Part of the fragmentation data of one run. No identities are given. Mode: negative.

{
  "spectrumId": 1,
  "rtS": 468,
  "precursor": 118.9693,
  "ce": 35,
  "m_z": [59.0135],
  "relInt": [100]
}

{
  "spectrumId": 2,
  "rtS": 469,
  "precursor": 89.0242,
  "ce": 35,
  "m_z": [56.5122,57.2132,63.7624,66.8386,70.2911,80.2956,85.2295,89.0240],
  "relInt": [37,48,39,40,43,47,43,100]
}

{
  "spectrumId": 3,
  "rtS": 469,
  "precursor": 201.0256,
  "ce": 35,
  "m_z": [56.4439,59.0135,66.6228,74.8265,88.5570,100.6287,110.8863,169.7495,191.8671],
  "relInt": [15,100,17,15,17,16,19,17,16]
}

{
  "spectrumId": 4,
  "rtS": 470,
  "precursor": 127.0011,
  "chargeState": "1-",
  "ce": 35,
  "m_z": [51.2867,57.6333,59.0135,111.2860],
  "relInt": [4,4,100,4]
}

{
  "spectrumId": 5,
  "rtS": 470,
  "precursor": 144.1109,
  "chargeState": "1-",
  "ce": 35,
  "m_z": [59.0134,61.9880,84.0003,84.9609,100.0353,144.1105],
  "relInt": [20,100,18,16,16,20]
}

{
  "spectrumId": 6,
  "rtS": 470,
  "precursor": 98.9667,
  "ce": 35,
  "m_z": [59.0135,60.9928,79.8928,86.9474,96.8601],
  "relInt": [100,49,10,10,11]
}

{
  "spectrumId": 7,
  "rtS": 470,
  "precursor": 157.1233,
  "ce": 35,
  "m_z": [59.0135],
  "relInt": [100]
}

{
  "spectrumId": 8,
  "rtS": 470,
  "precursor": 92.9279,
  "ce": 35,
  "m_z": [59.0133,65.0141,74.4365,84.7423,85.2579],
  "relInt": [76,100,54,56,53]
}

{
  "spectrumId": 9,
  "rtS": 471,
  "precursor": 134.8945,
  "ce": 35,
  "m_z": [59.0135,65.9740,77.0200,99.9252,101.0834,102.9460,129.8927,134.8941],
  "relInt": [56,27,36,78,32,32,35,100]
}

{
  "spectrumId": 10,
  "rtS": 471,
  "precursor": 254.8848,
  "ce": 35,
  "m_z": [59.0135,116.9720,142.0218,151.8421,156.9904,172.9586,197.2046,227.0021],
  "relInt": [100,5,3,3,5,3,3,3]
}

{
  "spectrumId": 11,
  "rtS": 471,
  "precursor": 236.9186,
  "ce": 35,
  "m_z": [54.4048,59.0134,69.1537,73.6270,74.1238,91.9345,97.2376,117.8073,176.5986,227.1894],
  "relInt": [29,100,28,30,27,27,27,30,32,30]
}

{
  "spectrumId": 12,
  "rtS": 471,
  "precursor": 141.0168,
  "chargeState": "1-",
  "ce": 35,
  "m_z": [59.0135],
  "relInt": [100]
}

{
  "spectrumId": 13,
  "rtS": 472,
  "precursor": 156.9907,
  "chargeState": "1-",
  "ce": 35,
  "m_z": [59.0135],
  "relInt": [100]
}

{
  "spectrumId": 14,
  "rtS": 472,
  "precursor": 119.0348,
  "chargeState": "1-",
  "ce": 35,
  "m_z": [59.0136],
  "relInt": [100]
}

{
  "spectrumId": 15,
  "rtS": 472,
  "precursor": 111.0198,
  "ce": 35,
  "m_z": [51.7194,53.1531,55.4832,69.4534,74.6698,75.5697,85.0710,111.0194],
  "relInt": [35,35,38,48,38,46,38,100]
}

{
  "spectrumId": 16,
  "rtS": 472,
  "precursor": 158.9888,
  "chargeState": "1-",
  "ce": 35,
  "m_z": [59.0135,60.0167,61.0177],
  "relInt": [100,4,7]
}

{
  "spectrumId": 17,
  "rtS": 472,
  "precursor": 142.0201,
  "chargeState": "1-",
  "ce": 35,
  "m_z": [59.0135,60.0168],
  "relInt": [100,23]
}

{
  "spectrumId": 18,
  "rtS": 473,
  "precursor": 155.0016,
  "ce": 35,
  "m_z": [59.0135,76.9696],
  "relInt": [100,2]
}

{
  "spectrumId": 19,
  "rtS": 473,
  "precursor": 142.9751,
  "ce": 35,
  "m_z": [59.0135,60.0167,61.0177,80.9163,99.0058],
  "relInt": [100,7,3,3,4]
}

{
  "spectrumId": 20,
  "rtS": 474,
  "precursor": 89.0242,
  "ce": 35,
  "m_z": [50.8694,52.9777,53.3407,64.6690,72.2190,75.3992,89.0238],
  "relInt": [45,59,51,45,54,53,100]
}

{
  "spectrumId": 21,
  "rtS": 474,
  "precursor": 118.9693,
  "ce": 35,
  "m_z": [59.0135],
  "relInt": [100]
}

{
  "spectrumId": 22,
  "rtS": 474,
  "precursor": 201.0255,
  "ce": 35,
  "m_z": [54.2109,58.9340,59.0135,60.3830,79.8543,86.3814,91.0951,92.8281,124.7768,196.5690],
  "relInt": [14,13,100,13,16,14,16,15,15,14]
}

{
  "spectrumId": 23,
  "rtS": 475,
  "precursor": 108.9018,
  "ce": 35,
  "m_z": [51.0914,73.5378,95.9725,103.6177],
  "relInt": [89,96,100,81]
}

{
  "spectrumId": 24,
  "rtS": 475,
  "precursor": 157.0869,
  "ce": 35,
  "m_z": [59.0135],
  "relInt": [100]
}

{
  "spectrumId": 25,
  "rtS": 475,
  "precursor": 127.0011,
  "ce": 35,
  "m_z": [55.0031,59.0135,60.1016,76.5743,81.9374],
  "relInt": [5,100,5,4,4]
}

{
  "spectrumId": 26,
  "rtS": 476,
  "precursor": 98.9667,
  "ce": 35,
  "m_z": [50.4981,52.8852,59.0135,60.9926,62.8771,63.0449,67.6618,70.6818,92.4114,92.6617,93.3668],
  "relInt": [12,11,100,52,12,12,13,12,11,12,14]
}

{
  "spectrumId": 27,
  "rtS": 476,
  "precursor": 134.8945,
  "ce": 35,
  "m_z": [59.0135,80.0845,99.9252,113.0268,134.8943],
  "relInt": [35,21,28,18,100]
}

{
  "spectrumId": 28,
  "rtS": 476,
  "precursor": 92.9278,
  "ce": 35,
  "m_z": [59.0134,65.0140,66.0098,91.0958],
  "relInt": [58,100,38,32]
}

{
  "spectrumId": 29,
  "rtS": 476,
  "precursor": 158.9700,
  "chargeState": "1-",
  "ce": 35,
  "m_z": [59.0135,60.0168,61.0178],
  "relInt": [100,2,6]
}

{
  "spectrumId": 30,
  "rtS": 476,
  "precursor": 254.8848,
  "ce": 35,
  "m_z": [59.0135,75.9330,115.0243,116.9719,156.9904],
  "relInt": [100,3,3,3,4]
}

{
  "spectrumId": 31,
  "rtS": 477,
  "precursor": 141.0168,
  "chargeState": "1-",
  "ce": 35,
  "m_z": [59.0135],
  "relInt": [100]
}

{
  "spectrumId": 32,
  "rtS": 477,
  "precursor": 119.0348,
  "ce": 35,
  "m_z": [59.0135],
  "relInt": [100]
}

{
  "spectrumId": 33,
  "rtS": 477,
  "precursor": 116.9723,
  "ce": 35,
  "m_z": [59.0134,73.0290,99.9254,107.9866],
  "relInt": [100,33,43,26]
}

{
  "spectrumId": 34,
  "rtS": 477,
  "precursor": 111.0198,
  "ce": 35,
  "m_z": [74.9107,99.0932,111.0194],
  "relInt": [42,42,100]
}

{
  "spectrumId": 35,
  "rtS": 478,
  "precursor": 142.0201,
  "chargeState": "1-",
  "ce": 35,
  "m_z": [59.0135,60.0169],
  "relInt": [100,23]
}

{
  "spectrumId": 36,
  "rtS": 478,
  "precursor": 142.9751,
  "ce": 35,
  "m_z": [59.0135,60.0168,61.0177,80.9164,99.0061],
  "relInt": [100,4,4,4,2]
}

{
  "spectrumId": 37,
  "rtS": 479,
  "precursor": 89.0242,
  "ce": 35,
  "m_z": [55.4693,59.0134,60.3632,77.5608,89.0239],
  "relInt": [68,69,58,62,100]
}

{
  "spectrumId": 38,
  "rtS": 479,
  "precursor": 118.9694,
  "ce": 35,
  "m_z": [59.0135],
  "relInt": [100]
}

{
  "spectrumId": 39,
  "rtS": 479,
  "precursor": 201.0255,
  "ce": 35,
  "m_z": [56.0382,59.0135,68.9708,89.9266,100.8725,144.0961,179.8933],
  "relInt": [13,100,11,11,11,12,12]
}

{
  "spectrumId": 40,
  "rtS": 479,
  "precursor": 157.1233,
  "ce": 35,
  "m_z": [59.0135],
  "relInt": [100]
}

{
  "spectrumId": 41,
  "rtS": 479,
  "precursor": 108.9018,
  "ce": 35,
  "m_z": [50.8003,54.3090,57.8271,58.3377,69.8097,71.9363,103.8102],
  "relInt": [99,86,100,95,92,83,92]
}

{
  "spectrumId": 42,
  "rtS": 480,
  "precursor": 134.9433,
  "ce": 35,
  "m_z": [57.9833,59.0135,99.9253,107.0357],
  "relInt": [32,53,100,33]
}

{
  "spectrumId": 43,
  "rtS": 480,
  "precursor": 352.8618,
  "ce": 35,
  "m_z": [59.0134,75.9990,116.9719,160.0374,165.0959,176.1746,221.1535,237.1172,321.3494,325.7795],
  "relInt": [68,28,100,21,24,22,24,23,25,23]
}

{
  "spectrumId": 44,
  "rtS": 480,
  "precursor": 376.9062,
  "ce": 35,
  "m_z": [59.0135,106.0638,141.0165,149.9764,149.9828,149.9890,150.0074],
  "relInt": [100,18,70,21,25,25,23]
}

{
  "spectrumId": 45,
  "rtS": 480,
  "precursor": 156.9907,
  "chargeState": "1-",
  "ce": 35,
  "m_z": [59.0135],
  "relInt": [100]
}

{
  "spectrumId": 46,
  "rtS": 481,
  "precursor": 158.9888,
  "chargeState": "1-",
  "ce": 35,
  "m_z": [59.0135,60.0167,60.9926,61.0177],
  "relInt": [100,3,2,6]
}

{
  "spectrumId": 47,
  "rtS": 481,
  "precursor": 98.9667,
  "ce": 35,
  "m_z": [59.0135,60.9927,65.6019,69.1179,71.9589,81.1888,86.6124],
  "relInt": [100,95,20,19,18,17,22]
}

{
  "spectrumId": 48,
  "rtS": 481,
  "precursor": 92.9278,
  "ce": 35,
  "m_z": [51.0749,57.9393,59.0134,65.0141,82.0542],
  "relInt": [63,48,80,100,52]
}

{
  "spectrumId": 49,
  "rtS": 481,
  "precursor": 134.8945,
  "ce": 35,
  "m_z": [57.0530,59.0134,99.9254,134.8941],
  "relInt": [23,37,30,100]
}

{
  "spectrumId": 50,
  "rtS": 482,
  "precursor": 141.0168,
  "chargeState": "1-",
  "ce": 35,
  "m_z": [59.0135],
  "relInt": [100]
}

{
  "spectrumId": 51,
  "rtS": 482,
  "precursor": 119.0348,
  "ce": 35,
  "m_z": [59.0135],
  "relInt": [100]
}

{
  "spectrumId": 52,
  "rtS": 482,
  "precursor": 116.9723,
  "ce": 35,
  "m_z": [59.0134,68.9044,73.0290,75.0084,76.0389,99.9252,105.0797],
  "relInt": [100,33,48,32,33,49,30]
}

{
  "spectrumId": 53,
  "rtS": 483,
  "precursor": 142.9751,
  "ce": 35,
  "m_z": [59.0135,60.0168,61.0176,80.9164,99.0058],
  "relInt": [100,4,4,3,4]
}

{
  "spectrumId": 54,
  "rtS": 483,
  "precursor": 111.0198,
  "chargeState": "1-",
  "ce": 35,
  "m_z": [62.7253,66.6314,78.2703,90.0123,111.0194],
  "relInt": [40,36,39,31,100]
}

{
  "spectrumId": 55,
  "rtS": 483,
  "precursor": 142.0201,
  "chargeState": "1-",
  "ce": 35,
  "m_z": [59.0135,59.7336,60.0168,104.1553,104.4032,105.3133,128.7478],
  "relInt": [100,2,19,2,2,2,2]
}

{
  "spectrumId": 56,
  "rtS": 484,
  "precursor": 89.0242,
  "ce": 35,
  "m_z": [50.8274,50.8467,52.9810,57.3749,60.1490,69.9596,79.5456,83.5960,84.2714,89.0239],
  "relInt": [43,51,43,42,45,44,48,42,42,100]
}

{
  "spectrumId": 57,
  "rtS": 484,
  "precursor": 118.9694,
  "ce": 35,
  "m_z": [59.0135],
  "relInt": [100]
}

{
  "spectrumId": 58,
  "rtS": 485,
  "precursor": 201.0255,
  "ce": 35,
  "m_z": [56.9732,58.6945,59.0135,88.3491,93.7686,94.7280,100.6868,102.4751,135.6872,150.2496,183.3303],
  "relInt": [11,11,100,9,10,11,10,10,12,12,11]
}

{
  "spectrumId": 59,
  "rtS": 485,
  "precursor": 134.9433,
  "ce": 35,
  "m_z": [59.0135,99.9253,101.0431],
  "relInt": [90,100,54]
}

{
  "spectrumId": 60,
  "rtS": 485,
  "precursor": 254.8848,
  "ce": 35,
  "m_z": [51.0816,59.0135,84.9478,115.9562,116.9718,118.8858,143.9771,156.9903,167.9448,185.8977,230.2257],
  "relInt": [3,100,3,3,5,3,3,6,3,2,3]
}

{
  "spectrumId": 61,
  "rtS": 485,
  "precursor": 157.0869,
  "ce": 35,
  "m_z": [59.0135],
  "relInt": [100]
}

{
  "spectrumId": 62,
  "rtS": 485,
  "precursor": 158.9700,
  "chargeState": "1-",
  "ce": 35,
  "m_z": [59.0135,60.0168,61.0176],
  "relInt": [100,3,5]
}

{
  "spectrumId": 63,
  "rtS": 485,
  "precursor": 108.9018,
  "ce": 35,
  "m_z": [53.2705,54.7216,61.2300,75.6976,82.6192,84.7310,85.4544],
  "relInt": [71,76,100,69,86,71,84]
}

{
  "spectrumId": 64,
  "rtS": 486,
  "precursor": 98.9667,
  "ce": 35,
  "m_z": [56.2266,56.2285,59.0135,60.2807,60.3033,60.9927,63.2522,95.6800,96.6166],
  "relInt": [17,15,100,19,16,89,18,19,16]
}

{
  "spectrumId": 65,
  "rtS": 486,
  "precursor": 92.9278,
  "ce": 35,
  "m_z": [57.7353,59.0134,64.0060,65.0140,82.1933],
  "relInt": [32,46,36,100,33]
}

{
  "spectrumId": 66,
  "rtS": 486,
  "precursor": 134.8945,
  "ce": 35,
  "m_z": [59.0133,75.9069,92.0405,99.9251,100.0487,130.1655,134.8941],
  "relInt": [88,32,31,52,39,32,100]
}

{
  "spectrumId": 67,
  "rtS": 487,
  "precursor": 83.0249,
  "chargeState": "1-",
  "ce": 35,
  "m_z": [53.2387,54.9626,58.6526,64.1406],
  "relInt": [100,95,96,91]
}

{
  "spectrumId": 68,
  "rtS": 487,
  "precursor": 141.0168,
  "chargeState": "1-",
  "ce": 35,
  "m_z": [59.0135],
  "relInt": [100]
}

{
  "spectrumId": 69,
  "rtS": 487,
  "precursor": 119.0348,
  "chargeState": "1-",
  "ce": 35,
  "m_z": [59.0135],
  "relInt": [100]
}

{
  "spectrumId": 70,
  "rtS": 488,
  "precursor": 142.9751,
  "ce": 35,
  "m_z": [59.0135,60.0168,61.0177,80.9163,99.0060],
  "relInt": [100,4,3,5,3]
}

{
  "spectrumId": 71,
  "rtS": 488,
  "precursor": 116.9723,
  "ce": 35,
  "m_z": [59.0133,73.0290,99.9253,100.0901,102.9866],
  "relInt": [100,51,45,32,27]
}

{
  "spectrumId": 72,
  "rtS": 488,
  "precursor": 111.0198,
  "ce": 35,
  "m_z": [60.7262,68.4663,73.0754,73.6755,83.9338,94.4362,102.8063,108.6933,111.0195],
  "relInt": [37,38,37,36,38,39,36,39,100]
}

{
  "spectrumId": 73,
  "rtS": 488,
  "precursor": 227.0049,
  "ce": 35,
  "m_z": [50.9794,59.0135,166.9830],
  "relInt": [7,100,25]
}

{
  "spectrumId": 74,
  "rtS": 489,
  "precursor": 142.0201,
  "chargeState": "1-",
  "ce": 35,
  "m_z": [59.0135,60.0168,83.9646,89.0920,125.9710],
  "relInt": [100,22,2,2,2]
}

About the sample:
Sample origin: Vibrio cholerae
Instrument: Thermo Fusion Orbitrap
Run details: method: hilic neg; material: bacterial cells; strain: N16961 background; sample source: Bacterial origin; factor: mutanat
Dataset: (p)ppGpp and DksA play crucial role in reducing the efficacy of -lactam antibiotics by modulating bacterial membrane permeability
